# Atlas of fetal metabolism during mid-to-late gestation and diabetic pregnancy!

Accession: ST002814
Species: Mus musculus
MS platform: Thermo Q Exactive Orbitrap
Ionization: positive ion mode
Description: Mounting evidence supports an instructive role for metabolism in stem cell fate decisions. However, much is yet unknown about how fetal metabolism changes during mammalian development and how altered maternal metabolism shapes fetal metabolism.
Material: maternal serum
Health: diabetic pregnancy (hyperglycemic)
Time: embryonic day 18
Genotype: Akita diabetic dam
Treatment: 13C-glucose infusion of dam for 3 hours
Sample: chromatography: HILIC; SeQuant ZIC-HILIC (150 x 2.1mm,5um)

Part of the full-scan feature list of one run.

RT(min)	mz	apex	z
7.59	151.083	7.7e4	-
7.59	161.091	7.7e4	-
7.59	116.034	5.3e4	-
7.59	338.154	4.5e4	-
7.64	147.052	3.8e5	-
7.64	147.102	3.0e5	-
7.64	230.149	2.4e5	-
7.64	155.042	2.0e5	-
7.64	268.102	1.7e5	-
7.64	515.187	1.2e5	1
7.64	173.091	1.1e5	-
7.64	204.133	1.0e5	-
7.64	234.076	8.3e4	-
7.64	212.126	5.7e4	-
7.69	208.117	2.5e5	1
7.69	363.149	2.1e5	-
7.69	161.128	1.4e5	-
7.69	295.112	1.0e5	-
7.69	294.063	8.2e4	-
7.69	163.071	6.8e4	-
7.69	251.069	5.5e4	-
7.69	278.124	4.1e4	-
7.74	143.118	3.5e5	-
7.74	301.222	1.8e5	-
7.74	214.137	8.9e4	-
7.79	477.112	2.7e5	-
7.79	456.058	2.6e5	-
7.79	222.107	1.9e5	-
7.79	189.086	1.9e5	-
7.79	73.452	1.6e5	-
7.79	119.118	1.1e5	-
7.79	400.243	8.4e4	-
7.79	326.107	7.6e4	-
7.79	202.071	5.2e4	-
7.79	126.091	4.8e4	-
7.84	227.113	3.9e5	-
7.84	134.044	3.6e5	-
7.84	517.126	3.2e5	-
7.84	308.090	2.9e5	-
7.84	420.091	2.3e5	-
7.84	346.019	2.1e5	-
7.84	291.084	1.6e5	-
7.84	172.060	1.4e5	-
7.84	265.023	1.2e5	-
7.84	547.117	1.1e5	-
7.84	71.677	1.0e5	-
7.84	360.149	9.2e4	-
7.84	970.585	7.2e4	-
7.84	219.174	6.4e4	-
7.84	146.081	4.5e4	-
7.89	339.034	2.9e5	-
7.89	826.099	2.9e5	2
7.89	256.057	2.3e5	-
7.89	618.110	1.9e5	-
7.89	73.564	1.6e5	-
7.89	139.017	1.5e5	-
7.89	271.569	1.5e5	-
7.89	464.081	9.6e4	-
7.89	128.001	8.0e4	-
7.89	136.021	7.1e4	-
7.89	97.992	6.8e4	-
7.89	372.150	6.7e4	-
7.89	88.037	5.0e4	-
7.94	76.040	4.0e5	-
7.94	293.070	3.6e5	-
7.94	991.117	3.3e5	-
7.94	82.760	3.1e5	-
7.94	376.063	2.6e5	-
7.94	287.054	2.6e5	-
7.94	166.025	2.0e5	-
7.94	498.560	1.5e5	-
7.94	393.044	1.5e5	-
7.94	623.133	1.3e5	-
7.94	88.039	1.2e5	-
7.94	348.070	1.2e5	-
7.94	391.101	1.1e5	-
7.94	77.801	6.8e4	-
7.94	228.122	4.7e4	-
7.99	101.107	3.7e5	-
7.99	810.120	3.3e5	2
7.99	649.095	3.1e5	1
7.99	175.031	2.9e5	-
7.99	203.113	2.6e5	-
7.99	71.789	1.9e5	-
7.99	328.081	1.9e5	-
7.99	314.990	1.3e5	-
7.99	175.071	1.3e5	-
7.99	125.985	1.3e5	-
7.99	353.222	1.2e5	-
7.99	812.118	1.0e5	-
7.99	829.095	1.0e5	-
7.99	440.080	9.0e4	-
7.99	342.028	8.6e4	-
7.99	150.076	7.6e4	-
7.99	71.899	7.2e4	-
7.99	73.524	6.2e4	-
7.99	217.106	5.9e4	-
7.99	207.159	5.0e4	-
7.99	169.122	4.3e4	-
8.04	175.107	3.9e5	-
8.04	293.124	3.7e5	-
8.04	420.108	3.2e5	1
8.04	293.166	2.8e5	-
8.04	480.084	2.2e5	2
8.04	802.632	2.0e5	2
8.04	247.092	1.8e5	-
8.04	78.766	1.7e5	-
8.04	332.092	1.7e5	-
8.04	374.103	1.7e5	-
8.04	813.115	1.4e5	-
8.04	132.061	1.2e5	-
8.04	146.043	1.1e5	-
8.04	390.098	1.0e5	-
8.09	337.048	2.8e5	-
8.09	943.184	2.8e5	1
8.09	315.041	2.5e5	-
8.09	222.079	2.0e5	-
8.09	315.024	1.5e5	-
8.09	123.040	1.3e5	-
8.09	506.139	1.1e5	-
8.09	114.055	7.9e4	-
8.14	315.001	3.8e5	-
8.14	292.958	2.8e5	-
8.14	490.161	1.7e5	1
8.14	168.043	1.4e5	-
8.14	371.074	1.2e5	-
8.14	164.066	7.6e4	-
8.14	172.152	4.3e4	-
8.19	346.008	3.4e5	-
8.19	179.113	3.0e5	-
8.19	177.100	2.5e5	1
8.19	384.114	2.0e5	-
8.19	113.071	1.4e5	-
8.19	144.065	1.3e5	-
8.19	164.091	1.2e5	-
8.19	468.192	7.9e4	-
8.19	158.044	7.5e4	-
8.19	363.034	6.2e4	-
8.19	391.283	4.2e4	-
8.19	220.081	3.3e4	-
8.24	334.081	2.3e5	-
8.24	176.039	1.7e5	-
8.24	212.129	1.2e5	-
8.24	212.176	8.6e4	-
8.24	351.108	8.3e4	-
8.24	387.189	6.9e4	-
8.24	504.184	5.9e4	-
8.24	418.253	4.9e4	-
8.24	240.142	4.9e4	-
8.24	315.224	4.1e4	-
8.24	133.097	4.0e4	-
8.24	329.004	3.1e4	-
8.30	406.253	1.4e5	-
8.30	669.069	1.0e5	-
8.30	255.046	8.7e4	-
8.30	670.069	7.7e4	-
8.30	212.103	7.1e4	-
8.30	238.091	6.3e4	-
8.30	161.092	5.7e4	-
8.30	286.102	4.6e4	-
8.30	146.980	3.1e4	-
8.30	333.139	2.7e4	-
8.35	356.008	3.8e5	-
8.35	257.061	1.9e5	1
8.35	235.054	9.4e4	-
8.35	298.087	8.2e4	-
8.35	310.021	8.0e4	-
8.35	88.112	6.1e4	-
8.35	245.112	5.5e4	-
8.35	371.037	3.8e4	-
8.35	212.138	3.5e4	-
8.35	134.081	3.0e4	-
8.40	173.021	3.4e5	-
8.40	145.049	1.4e5	-
8.40	212.059	1.1e5	-
8.40	212.105	1.0e5	-
8.40	106.086	9.0e4	-
8.40	212.125	8.9e4	-
8.40	236.089	8.5e4	-
8.40	116.107	7.0e4	-
8.40	144.982	6.9e4	-
8.40	446.178	4.8e4	-
8.40	163.060	4.6e4	-
8.40	226.037	4.1e4	-
8.40	310.112	3.1e4	-
8.40	189.086	3.0e4	-
8.40	195.087	2.8e4	-
8.40	262.037	2.7e4	-
8.40	74.061	2.5e4	-
8.40	143.081	2.2e4	-
8.40	192.159	1.8e4	-
8.45	195.042	2.9e5	-
8.45	279.128	1.9e5	1
8.45	205.081	1.7e5	-
8.45	305.144	1.5e5	-
8.45	307.112	1.5e5	-
8.45	146.027	1.2e5	-
8.45	212.012	1.0e5	-
8.45	360.149	9.8e4	1
8.45	212.084	9.3e4	-
